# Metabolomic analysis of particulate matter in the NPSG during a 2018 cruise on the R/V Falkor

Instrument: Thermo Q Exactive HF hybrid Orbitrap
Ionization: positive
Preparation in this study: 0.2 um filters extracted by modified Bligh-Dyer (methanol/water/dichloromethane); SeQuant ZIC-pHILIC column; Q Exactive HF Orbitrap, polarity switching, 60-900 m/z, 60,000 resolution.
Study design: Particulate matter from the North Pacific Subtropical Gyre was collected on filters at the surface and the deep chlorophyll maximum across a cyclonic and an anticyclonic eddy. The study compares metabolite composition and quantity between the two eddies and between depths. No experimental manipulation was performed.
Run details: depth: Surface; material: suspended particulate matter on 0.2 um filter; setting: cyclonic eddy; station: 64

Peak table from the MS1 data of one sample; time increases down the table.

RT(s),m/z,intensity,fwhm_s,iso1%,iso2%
1207,152.948,8.0e4,5,-,-
1208,229.950,1.0e5,30,-,-
1208,420.882,9.1e4,14,-,-
1208,129.061,1.6e5,31,-,-
1208,780.835,1.2e5,18,-,-
1208,500.859,8.0e4,22,-,-
1208,142.967,7.7e4,7,-,-
1208,63.064,6.2e4,12,-,-
1209,870.703,1.2e5,16,-,-
1209,444.854,1.0e5,17,-,-
1210,895.785,2.0e5,22,-,-
1210,235.850,9.3e4,31,-,-
1210,121.101,8.0e4,6,-,-
1210,537.875,7.9e4,7,-,-
1211,761.793,1.3e5,19,-,-
1211,354.877,1.0e5,10,-,-
1211,721.775,8.3e4,15,-,-
1212,145.985,1.4e5,12,-,-
1212,435.855,1.0e5,13,-,-
1212,99.044,8.0e4,11,-,-
1213,90.092,9.4e4,418,-,-
1213,542.316,7.5e4,7,-,-
1213,211.094,7.3e4,11,-,-
1214,571.811,2.0e5,32,-,-
1214,61.048,1.9e5,346,-,-
1214,253.917,1.8e5,28,-,-
1214,615.814,1.6e5,9,-,-
1214,678.816,1.4e5,8,-,-
1214,711.757,1.4e5,24,-,-
1214,659.779,1.3e5,7,-,-
1214,317.916,1.3e5,7,-,-
1214,125.082,1.1e5,13,-,-
1214,269.136,1.1e5,45,-,-
1214,360.922,1.1e5,25,-,-
1214,86.061,1.1e5,4,-,-
1214,84.964,1.0e5,4,-,-
1214,227.127,8.3e4,12,-,-
1215,544.829,1.8e5,66,-,-
1215,855.766,1.8e5,13,-,-
1215,438.864,1.6e5,63,-,-
1215,237.110,1.4e5,30,-,-
1215,128.817,1.2e5,32,-,-
1216,329.157,1.2e5,55,-,-
1216,311.146,1.1e5,8,-,-
1216,625.801,1.8e5,7,-,-
1216,874.305,1.7e5,13,-,-
1216,739.311,1.7e5,28,-,-
1216,823.295,1.5e5,7,-,-
1216,102.092,1.0e5,6,-,-
1216,209.942,1.0e5,11,-,-
1216,273.738,9.0e4,11,-,-
1216,91.055,7.9e4,10,-,-
1217,442.863,2.4e5,37,-,-
1217,834.285,1.4e5,5,-,-
1217,783.777,9.2e4,4,-,-
1217,118.123,7.3e4,11,-,-
1218,88.113,1.1e5,6,-,-
1218,578.832,8.7e4,5,-,-
1219,477.841,1.8e5,21,-,-
1219,135.102,1.5e5,43,-,-
1219,290.910,1.5e5,36,-,-
1219,315.937,1.4e5,11,-,-
1220,748.832,1.8e5,18,-,-
1220,832.815,1.3e5,14,-,-
1221,84.064,8.6e4,9,-,-
1222,544.856,1.0e5,6,-,-
1223,60.064,1.5e5,54,-,-
1223,251.895,1.1e5,14,-,-
1223,647.780,1.0e5,9,-,-
1223,271.116,8.1e4,6,-,-
1224,622.358,1.4e5,13,-,-
1224,504.808,9.2e4,6,-,-
1224,768.780,9.0e4,8,-,-
1224,269.136,9.0e4,5,-,-
1224,799.780,1.2e5,14,-,-
1224,128.847,1.2e5,4,-,-
1224,719.302,1.1e5,6,-,-
1224,315.907,1.0e5,15,-,-
1224,151.035,9.8e4,6,-,-
1224,549.804,9.5e4,11,-,-
1224,582.339,8.6e4,8,-,-
1224,106.087,8.4e4,9,-,-
1225,458.875,2.2e5,36,-,-
1225,620.824,1.9e5,13,-,-
1225,613.339,1.6e5,13,-,-
1225,810.772,1.4e5,13,-,-
1225,336.872,1.3e5,6,-,-
1225,109.102,1.0e5,9,-,-
1225,251.125,8.3e4,7,-,-
1225,202.917,8.3e4,10,-,-
1226,360.922,1.6e5,11,-,-
1226,566.838,1.0e5,5,-,-
1228,98.072,2.6e5,35,-,-
1228,111.040,2.0e5,37,-,-
1228,119.090,1.1e5,12,-,-
1229,625.799,2.4e5,12,-,-
1229,757.788,1.9e5,21,-,-
1229,678.774,1.9e5,12,-,-
1229,642.807,1.8e5,10,-,-
1229,265.003,1.3e5,12,-,-
1229,63.064,9.5e4,7,-,-
1229,613.839,8.8e4,9,-,-
1230,653.794,1.2e5,7,-,-
1230,95.024,1.1e5,15,-,-
1231,436.841,2.5e5,49,-,-
1231,253.105,2.3e5,25,-,-
1231,629.843,2.2e5,26,-,-
1231,715.797,1.4e5,18,-,-
1231,684.797,1.3e5,13,-,-
1232,892.780,2.5e5,28,-,-
1232,537.875,1.9e5,31,-,-
1232,160.901,1.7e5,35,-,-
1232,317.917,1.2e5,13,-,-
1232,152.948,1.3e5,34,-,-
1232,532.834,1.3e5,14,-,-
1232,112.087,1.2e5,8,-,-
1233,227.320,1.7e5,6,-,-
1233,359.895,1.0e5,13,-,-
1234,93.022,1.6e5,41,-,-
1234,666.321,1.6e5,10,-,-
1234,315.937,1.4e5,8,-,-
1235,650.822,1.4e5,5,-,-
1235,60.056,1.4e5,18,-,-
1235,435.855,1.4e5,23,-,-
1235,306.858,1.2e5,22,-,-
1235,149.023,9.5e4,8,-,-
1236,714.767,2.4e5,70,-,-
1236,586.785,2.1e5,36,-,-
1236,145.931,1.6e5,38,-,-
1236,454.843,1.2e5,9,-,-
1236,420.851,1.0e5,20,-,-
1236,761.294,9.7e4,9,145,-
1236,688.303,8.5e4,10,-,-
1236,84.064,8.0e4,5,-,-
1237,678.781,2.1e5,4,-,-
1237,589.824,1.4e5,36,-,-
1237,700.767,1.3e5,17,-,-
1237,536.842,1.2e5,14,-,-
1238,330.877,2.5e5,64,-,-
1238,374.892,2.3e5,21,-,-
1238,758.727,1.4e5,27,-,-
1239,664.790,1.6e5,19,-,-
1240,750.304,1.6e5,12,-,-
1240,123.007,1.5e5,15,-,-
1240,181.170,1.4e5,26,-,-
1240,316.922,1.1e5,6,-,-
1240,558.827,9.8e4,6,-,-
1240,267.120,8.6e4,7,-,-
1240,748.832,2.0e5,14,-,-
1240,129.030,1.5e5,13,-,-
1240,122.547,1.4e5,14,-,-
1240,233.991,1.2e5,39,-,-
1240,190.954,1.1e5,8,-,-
1241,598.843,2.4e5,26,-,-
1241,625.793,2.4e5,41,-,-
1241,227.323,2.2e5,9,-,-
1241,781.804,2.0e5,9,-,-
1241,602.348,2.0e5,51,-,-
1241,809.799,1.8e5,13,-,-
1241,647.780,1.8e5,17,-,-
1241,186.918,1.6e5,38,-,-
1241,637.796,1.4e5,23,-,-
1241,646.310,1.0e5,9,-,-
1241,128.876,1.0e5,7,-,-
1241,169.086,9.5e4,4,-,-
1242,608.777,2.6e5,67,-,-
1242,851.291,2.0e5,20,-,-
1242,726.791,1.7e5,20,-,-
1242,782.738,1.5e5,23,-,-
1242,832.814,1.3e5,9,-,-
1242,87.092,1.2e5,18,-,-
1243,622.798,1.6e5,8,-,-
1243,799.780,1.6e5,10,-,-
1243,767.808,1.1e5,12,-,-
1243,444.906,9.7e4,6,-,-
1244,358.854,2.2e5,44,-,-
1244,578.833,1.3e5,5,-,-
1244,112.076,1.1e5,4,-,-
1244,73.532,1.0e5,7,-,-
1245,697.823,1.6e5,19,-,-
1245,209.942,1.4e5,10,-,-
1246,123.100,1.4e5,8,-,-
1246,708.813,1.2e5,11,-,-
1246,692.750,1.1e5,14,-,-
1246,765.743,1.1e5,10,-,-
1246,100.025,1.1e5,5,-,-
1247,122.547,1.5e5,4,-,-
1248,72.081,1.7e5,10,-,-
1248,846.748,1.7e5,11,-,-
1248,758.727,1.1e5,4,-,-
1248,360.922,1.6e5,13,-,-
1248,708.312,1.5e5,9,-,-
1249,809.301,2.5e5,11,-,-
1249,878.786,1.8e5,46,-,-
1249,332.869,1.7e5,8,-,-
1249,768.780,1.7e5,11,-,-
1249,294.952,1.5e5,21,-,-
1249,157.083,1.5e5,12,-,-
1249,95.086,8.7e4,6,-,-
1250,625.800,2.6e5,11,-,-
